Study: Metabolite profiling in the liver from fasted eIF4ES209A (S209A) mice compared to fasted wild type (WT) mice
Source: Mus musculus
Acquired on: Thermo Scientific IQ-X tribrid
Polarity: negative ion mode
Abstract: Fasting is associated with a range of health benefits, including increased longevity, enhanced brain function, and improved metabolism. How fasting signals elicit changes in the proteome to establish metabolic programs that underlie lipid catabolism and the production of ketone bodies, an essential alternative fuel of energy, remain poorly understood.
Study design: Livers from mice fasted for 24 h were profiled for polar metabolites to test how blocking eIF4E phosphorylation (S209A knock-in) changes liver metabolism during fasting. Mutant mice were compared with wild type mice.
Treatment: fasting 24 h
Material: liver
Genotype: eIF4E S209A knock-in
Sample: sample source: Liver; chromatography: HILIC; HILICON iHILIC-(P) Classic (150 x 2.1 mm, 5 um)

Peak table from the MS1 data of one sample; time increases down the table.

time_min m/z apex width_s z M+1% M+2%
6.08 332.172 1.0e5 9 1 16 -
6.08 341.197 5.3e4 8 1 21 -
6.08 170.095 4.2e4 8 - - -
6.08 288.182 2.8e4 8 - - -
6.08 369.104 1.8e4 8 - - -
6.08 339.070 1.7e4 9 - - -
6.08 295.084 1.4e4 8 - - -
6.08 309.064 1.4e4 11 - - -
6.10 276.128 6.5e4 9 1 15 -
6.10 140.010 4.7e4 11 - - -
6.10 226.039 3.7e4 14 - - -
6.10 153.042 2.2e4 9 - - -
6.13 279.053 2.0e5 6 1 8 -
6.13 115.059 1.7e5 11 1 8 -
6.13 75.009 1.5e5 11 - - -
6.13 327.057 8.1e4 9 1 11 -
6.13 278.057 5.5e4 6 - - -
6.13 299.063 4.9e4 11 1 13 -
6.13 183.016 4.7e4 23 - - -
6.13 142.051 2.9e4 41 - - -
6.13 313.023 2.2e4 6 - - -
6.13 202.083 2.1e4 9 - - -
6.13 274.130 1.9e4 11 - - -
6.13 309.047 1.5e4 8 - - -
6.13 191.056 1.4e4 9 - - -
6.16 135.033 9.2e4 8 - - -
6.16 135.035 7.3e4 8 - - -
6.16 114.058 6.4e4 9 1 8 20
6.16 114.060 6.0e4 8 1 9 21
6.16 290.088 5.0e4 11 1 12 -
6.16 135.036 4.5e4 8 - - -
6.16 114.061 3.1e4 9 - - -
6.16 114.053 1.9e4 9 - - -
6.16 135.038 1.7e4 8 - - -
6.18 294.065 7.9e4 9 - - -
6.18 211.001 7.9e4 9 - - -
6.18 493.172 1.8e4 9 - - -
6.18 411.095 1.4e4 12 - - -
6.18 401.168 1.4e4 11 - - -
6.21 87.045 1.3e5 12 1 4 -
6.21 136.892 1.1e5 6 - - -
6.21 215.093 8.2e4 9 - - -
6.21 318.061 7.3e4 6 - - -
6.21 168.078 6.9e4 8 - - -
6.21 207.051 5.2e4 8 - - -
6.21 338.052 4.3e4 9 1 16 -
6.21 96.009 3.8e4 61 - - -
6.21 135.895 3.4e4 6 - - -
6.21 420.145 2.6e4 9 - - -
6.21 565.176 2.4e4 8 - - -
6.21 320.058 2.1e4 6 - - -
6.21 384.098 1.9e4 8 - - -
6.21 303.058 1.8e4 8 - - -
6.21 304.066 1.8e4 9 - - -
6.21 150.042 1.7e4 9 - - -
6.23 131.035 9.6e4 12 1 6 -
6.23 91.030 6.4e4 34 - - -
6.23 167.027 5.9e4 11 - - -
6.23 450.113 5.5e4 8 - - -
6.23 203.093 5.1e4 9 - - -
6.23 164.058 4.5e4 9 - - -
6.23 149.046 3.7e4 9 - - -
6.23 357.098 3.4e4 8 - - -
6.23 240.110 3.1e4 8 - - -
6.23 89.027 3.0e4 12 - - -
6.23 89.027 2.2e4 8 - - -
6.23 272.114 1.5e4 15 - - -
6.23 376.082 1.4e4 15 - - -
6.26 189.003 7.2e4 9 - - -
6.26 357.032 7.0e4 8 - - -
6.26 333.069 4.6e4 9 - - -
6.26 167.029 4.4e4 11 - - -
6.26 144.067 4.2e4 11 - - -
6.26 168.050 2.5e4 58 - - -
6.26 337.108 2.5e4 11 - - -
6.26 378.108 2.3e4 9 - - -
6.26 190.054 2.0e4 8 - - -
6.26 167.011 1.8e4 9 - - -
6.28 168.018 7.9e4 9 - - -
6.28 182.032 6.1e4 9 - - -
6.28 124.015 5.0e4 9 - - -
6.28 165.006 2.3e4 9 - - -
6.28 139.026 2.1e4 9 - - -
6.28 623.126 2.0e4 8 - - -
6.28 345.088 2.0e4 11 - - -
6.31 230.104 2.2e5 8 1 10 -
6.31 455.098 1.1e5 9 1 20 -
6.31 359.048 1.1e5 11 1 11 -
6.31 166.013 1.1e5 11 - - -
6.31 227.045 5.5e4 11 2 16 -
6.31 381.152 3.2e4 11 - - -
6.31 114.548 3.1e4 8 - - -
6.31 87.128 2.5e4 6 - - -
6.31 377.059 2.2e4 9 - - -
6.31 115.015 2.2e4 12 - - -
6.31 215.033 2.1e4 9 - - -
6.31 327.087 1.4e4 15 - - -
6.34 185.013 9.8e4 8 - - -
6.34 159.066 4.5e4 11 - - -
6.34 83.050 3.8e4 8 - - -
6.34 342.120 3.7e4 9 - - -
6.34 163.040 3.3e4 9 - - -
6.34 101.061 3.2e4 12 - - -
6.34 391.155 2.8e4 8 - - -
6.34 359.099 2.1e4 9 - - -
6.34 202.049 1.7e4 8 - - -
6.34 466.089 1.6e4 11 - - -
6.34 181.087 1.5e4 9 - - -
6.36 209.030 5.5e4 15 - - -
6.36 469.219 3.3e4 6 - - -
6.36 357.089 2.4e4 11 - - -
6.36 159.005 2.0e4 9 - - -
6.36 307.067 1.7e4 8 - - -
6.36 180.076 1.5e4 8 - - -
6.36 169.087 1.4e4 11 - - -
6.39 417.572 1.3e5 9 2 30 -
6.39 164.562 1.1e5 8 2 12 -
6.39 836.150 9.7e4 11 1 32 12
6.39 87.128 7.0e4 9 - - -
6.39 254.698 6.3e4 9 3 25 -
6.39 143.556 5.8e4 8 - - -
6.39 806.132 5.0e4 9 1 36 -
6.39 87.130 5.0e4 8 - - -
6.39 255.089 3.9e4 9 - - -
6.39 446.190 3.6e4 6 - - -
6.39 170.997 3.1e4 14 - - -
6.39 276.055 2.9e4 8 - - -
6.39 87.239 2.1e4 9 - - -
6.39 233.030 2.0e4 18 - - -
6.39 528.054 1.9e4 9 - - -
6.39 213.077 1.8e4 11 - - -
6.39 233.103 1.7e4 11 - - -
6.39 311.075 1.4e4 8 - - -
6.39 87.241 1.4e4 9 - - -
6.41 152.535 2.1e5 9 2 10 -
6.41 228.088 1.5e5 9 1 11 -
6.41 586.096 1.5e5 8 1 22 -
6.41 196.075 1.0e5 11 1 7 -
6.41 437.087 7.8e4 9 1 18 -
6.41 187.109 6.7e4 9 1 10 -
6.41 368.125 6.5e4 9 - - -
6.41 140.010 4.0e4 9 - - -
6.41 369.104 3.8e4 9 - - -
6.41 179.019 3.5e4 9 - - -
6.41 413.072 3.3e4 9 - - -
6.41 292.545 3.0e4 9 - - -
6.41 124.992 2.7e4 9 - - -
6.41 784.216 2.0e4 8 - - -
6.41 333.094 1.9e4 11 - - -
6.41 337.063 1.9e4 6 - - -
6.41 249.062 1.8e4 8 - - -
6.41 370.069 1.6e4 8 - - -
6.41 271.057 1.5e4 12 - - -
6.41 272.089 1.4e4 8 - - -
6.44 114.031 1.5e5 8 - - -
6.44 97.004 1.5e5 9 - - -
6.44 238.093 4.7e4 8 - - -
6.44 158.034 3.2e4 9 - - -
6.44 120.067 2.7e4 18 - - -
6.44 185.032 2.1e4 9 - - -
6.44 178.054 2.0e4 9 - - -
6.44 152.996 1.9e4 6 - - -
6.44 232.094 1.7e4 11 - - -
6.44 171.007 1.6e4 8 - - -
6.44 236.078 1.5e4 9 - - -
6.46 245.114 1.1e5 8 1 9 -
6.46 318.142 9.2e4 8 - - -
6.46 159.078 6.6e4 9 - - -
6.46 945.255 4.8e4 8 1 41 -
6.46 545.168 4.7e4 9 1 23 -
6.46 272.055 3.3e4 8 - - -
6.46 330.156 2.4e4 9 - - -
6.46 111.082 2.1e4 9 - - -
6.46 341.172 1.9e4 8 - - -
6.46 259.130 1.5e4 6 - - -
6.49 116.035 1.7e5 14 1 5 -
6.49 256.050 1.6e5 16 1 8 5
6.49 305.082 8.1e4 8 - - -
6.49 142.999 6.7e4 6 - - -
6.49 191.068 6.2e4 8 - - -
6.49 86.037 5.2e4 9 - - -
6.49 187.061 3.6e4 9 - - -
6.51 640.353 3.6e4 6 - - -
6.51 141.017 3.4e4 8 - - -
6.51 327.160 2.8e4 9 - - -
6.51 316.097 1.8e4 9 - - -
6.51 198.072 1.4e4 6 - - -
6.54 160.098 2.0e5 9 1 7 -
6.54 83.014 1.7e5 9 1 4 -
6.54 220.119 6.6e4 13 - - -
6.54 544.309 5.7e4 6 - - -
6.54 178.108 3.5e4 6 - - -
6.54 131.046 2.9e4 11 - - -
6.54 206.103 2.6e4 9 - - -
6.54 164.039 2.2e4 9 - - -
6.54 204.088 1.8e4 8 - - -
6.56 121.041 7.4e4 61 1 10 -
6.56 91.040 2.5e4 33 - - -
6.56 93.035 2.0e4 58 - - -
6.56 112.052 1.9e4 56 - - -
6.59 552.215 1.9e5 6 1 19 -
6.59 125.001 1.6e5 9 - - -
6.59 78.959 9.2e4 10 - - -
6.59 99.045 8.1e4 6 - - -
6.59 356.156 5.6e4 6 - - -
6.59 74.991 5.6e4 7 - - -
6.59 713.320 2.0e4 6 - - -
6.59 92.022 1.8e4 58 - - -
6.59 421.140 1.6e4 10 - - -
6.61 189.077 8.3e4 9 - - -
6.61 159.030 5.5e4 10 - - -
6.61 361.092 3.3e4 6 - - -
6.61 195.772 3.1e4 9 - - -
6.61 194.334 3.0e4 9 - - -
6.64 158.119 2.2e5 7 1 9 -
6.64 332.172 1.6e5 7 1 15 -
6.64 550.235 1.5e5 6 1 24 -
6.64 413.091 1.4e5 9 1 13 -
6.64 217.033 1.2e5 10 - - -
6.64 171.066 1.1e5 17 - - -
6.64 76.970 5.4e4 24 - - -
6.64 127.076 4.8e4 18 - - -
6.64 158.021 4.7e4 9 - - -
6.64 406.139 4.5e4 7 1 11 -
6.64 141.019 3.4e4 10 - - -
6.64 145.062 3.1e4 10 - - -
6.64 128.072 3.0e4 10 - - -
6.64 397.085 2.6e4 10 - - -
6.64 210.044 2.4e4 9 - - -
6.64 201.027 2.3e4 10 - - -
6.64 429.065 2.3e4 9 - - -
6.64 277.104 2.2e4 9 - - -
6.64 144.103 2.2e4 7 - - -
6.64 233.007 2.0e4 9 - - -
6.64 288.181 1.8e4 6 - - -
6.64 114.902 1.7e4 61 - - -
6.64 135.045 1.7e4 39 - - -
6.64 344.146 1.4e4 6 - - -
6.66 181.072 2.3e5 10 1 9 -
6.66 115.015 8.0e4 9 - - -
6.66 272.096 6.6e4 9 - - -
6.66 203.092 3.9e4 9 - - -
6.66 125.036 2.7e4 20 - - -
6.66 212.075 2.2e4 59 - - -
6.66 433.066 1.6e4 13 - - -
6.66 228.106 1.6e4 7 - - -
6.66 429.151 1.5e4 7 - - -
6.66 107.087 1.4e4 6 - - -
6.69 131.035 1.5e5 9 1 5 -
6.69 102.059 2.4e4 8 - - -
6.69 574.210 1.5e4 6 - - -
6.71 378.152 2.4e5 9 1 17 3
6.71 274.130 8.0e4 11 1 13 -
6.71 127.051 5.8e4 11 - - -
6.74 399.095 1.8e5 15 1 13 -
6.74 121.030 1.1e5 20 1 8 -
6.74 369.099 8.5e4 11 1 15 -
6.74 307.115 7.3e4 12 1 12 -
6.74 201.077 4.8e4 9 - - -
6.74 265.093 3.6e4 8 - - -
6.74 363.080 1.7e4 21 - - -
6.76 173.093 1.5e5 9 1 8 -
6.76 398.099 4.6e4 14 - - -
6.76 134.895 3.7e4 15 - - -
6.79 199.001 4.8e4 9 - - -
6.79 166.975 4.5e4 9 - - -
6.79 387.078 4.1e4 12 - - -
6.79 337.125 3.9e4 14 - - -
6.79 206.103 3.4e4 8 - - -
6.79 245.114 2.5e4 11 - - -
6.79 303.120 2.3e4 12 - - -
6.79 211.001 2.1e4 9 - - -
6.79 260.114 1.8e4 9 - - -
6.79 244.130 1.6e4 6 - - -
6.79 292.086 1.4e4 8 - - -
6.79 203.056 1.4e4 11 - - -
6.81 152.535 1.9e5 9 2 11 -
6.81 160.062 1.1e5 9 1 6 -
6.81 822.134 9.7e4 8 1 31 10
6.81 91.030 5.6e4 23 - - -
6.81 100.986 3.3e4 30 - - -
6.81 254.698 3.0e4 8 3 23 -
6.81 156.546 2.7e4 9 - - -
6.81 208.986 2.6e4 15 - - -
6.81 174.538 2.6e4 9 - - -
6.81 370.069 2.5e4 11 - - -
6.81 151.026 1.6e4 14 - - -
6.81 187.072 1.4e4 12 - - -
6.84 93.001 8.4e4 17 - - -
6.84 410.564 8.3e4 9 2 30 -
6.84 83.014 6.6e4 12 - - -
6.84 74.025 6.6e4 26 - - -
6.84 178.072 6.5e4 12 - - -
6.84 290.088 4.6e4 9 - - -
6.84 145.014 3.8e4 28 - - -
6.84 369.085 3.5e4 9 - - -
6.84 187.061 2.4e4 12 - - -
6.84 170.046 2.4e4 9 - - -
6.84 84.009 2.3e4 59 - - -
6.84 193.072 2.1e4 11 - - -
6.84 348.062 1.9e4 8 - - -
6.84 617.205 1.8e4 6 - - -
6.84 348.067 1.8e4 8 - - -
6.84 116.960 1.7e4 55 - - -
6.84 135.541 1.6e4 9 - - -
6.84 244.167 1.5e4 8 - - -
6.84 87.022 1.4e4 9 - - -
6.87 125.900 1.5e5 14 - - -
6.87 305.045 1.3e5 14 1 12 5
6.87 209.030 6.0e4 9 - - -
6.87 140.072 5.8e4 15 - - -
6.87 173.009 5.7e4 17 - - -
6.87 341.073 4.6e4 8 - - -
6.87 383.101 3.8e4 12 - - -
6.87 215.056 3.7e4 15 - - -
6.87 184.062 3.5e4 12 - - -
6.87 159.543 3.4e4 8 - - -
6.87 696.144 3.1e4 8 1 32 -
6.87 233.030 2.6e4 11 - - -
6.87 154.062 2.6e4 14 - - -
6.87 170.997 2.0e4 11 - - -
6.87 206.031 2.0e4 14 - - -
6.87 115.051 1.9e4 8 - - -
6.87 189.041 1.8e4 14 - - -
6.87 332.045 1.4e4 8 - - -
6.89 88.040 2.0e5 9 - - -
6.89 111.009 1.6e5 23 1 7 -
6.89 226.997 1.5e5 15 1 7 34
6.89 146.046 9.6e4 8 1 7 -
6.89 367.052 7.5e4 18 - - -
6.89 379.069 4.1e4 8 - - -
6.89 167.072 1.7e4 6 - - -
6.92 132.868 1.1e5 12 - - -
6.92 189.004 9.8e4 9 1 9 -
6.92 95.014 9.2e4 6 - - -
6.92 83.014 8.3e4 22 - - -
6.92 175.014 7.3e4 11 - - -
6.92 134.865 7.1e4 11 - - -
6.92 216.088 6.6e4 8 - - -
6.92 161.009 5.6e4 15 - - -
6.92 79.957 3.7e4 9 - - -
6.92 321.049 3.4e4 9 - - -
6.92 175.011 3.3e4 12 - - -
6.92 365.036 2.8e4 11 - - -
6.92 136.863 2.6e4 12 - - -
6.92 272.045 2.2e4 6 - - -
6.92 141.017 2.0e4 6 - - -
6.92 245.013 1.8e4 6 - - -
6.92 433.114 1.5e4 5 - - -
6.94 99.009 1.5e5 27 1 6 -
6.94 351.057 1.0e5 13 1 15 -
6.94 117.019 8.2e4 18 - - -
6.94 295.097 6.3e4 8 - - -
6.94 360.087 5.0e4 8 - - -
6.94 125.024 4.2e4 11 - - -
6.94 142.999 3.3e4 20 - - -
6.94 359.043 2.6e4 9 - - -
6.94 127.004 2.0e4 18 - - -
6.94 267.073 1.7e4 12 - - -
6.94 445.107 1.6e4 6 - - -
6.94 147.045 1.6e4 6 - - -
6.97 175.016 1.7e5 13 - - -
6.97 335.095 6.7e4 22 - - -
6.97 175.036 6.5e4 13 - - -
6.97 115.006 2.1e4 13 - - -
6.97 286.978 1.8e4 7 - - -
6.97 720.144 1.7e4 11 - - -
6.97 155.015 1.5e4 10 - - -
6.97 164.000 1.4e4 22 - - -
6.99 124.001 1.6e5 13 - - -
6.99 549.061 3.4e4 12 1 46 -
6.99 327.087 3.0e4 10 - - -
6.99 175.039 2.8e4 9 - - -
6.99 521.034 2.4e4 19 - - -
6.99 771.062 2.0e4 16 - - -
6.99 585.125 1.8e4 19 - - -
7.02 175.032 1.2e5 15 - - -
7.02 216.015 2.2e4 27 - - -
7.07 697.095 1.4e5 9 1 24 7
7.07 74.025 1.0e5 9 - - -
7.07 81.953 8.5e4 10 - - -
7.07 316.034 6.7e4 13 - - -
7.07 249.037 4.1e4 9 - - -
7.07 123.644 4.0e4 13 3 32 -
7.07 947.124 3.9e4 9 - - -
7.07 124.373 3.7e4 15 - - -
7.07 973.117 3.0e4 10 2 63 -
7.07 97.122 2.9e4 12 - - -
7.07 298.024 2.5e4 9 - - -
7.07 83.233 2.5e4 13 - - -
7.07 822.110 2.5e4 9 - - -
7.07 937.104 2.4e4 10 - - -
7.07 128.007 2.3e4 13 - - -
7.07 913.194 2.1e4 7 - - -
7.07 97.124 2.1e4 12 - - -
7.07 231.099 1.4e4 7 - - -
7.09 437.026 1.3e5 9 1 10 -
7.09 877.094 8.5e4 12 1 76 18
7.09 811.589 3.9e4 10 1 76 -
7.09 83.231 3.9e4 13 - - -
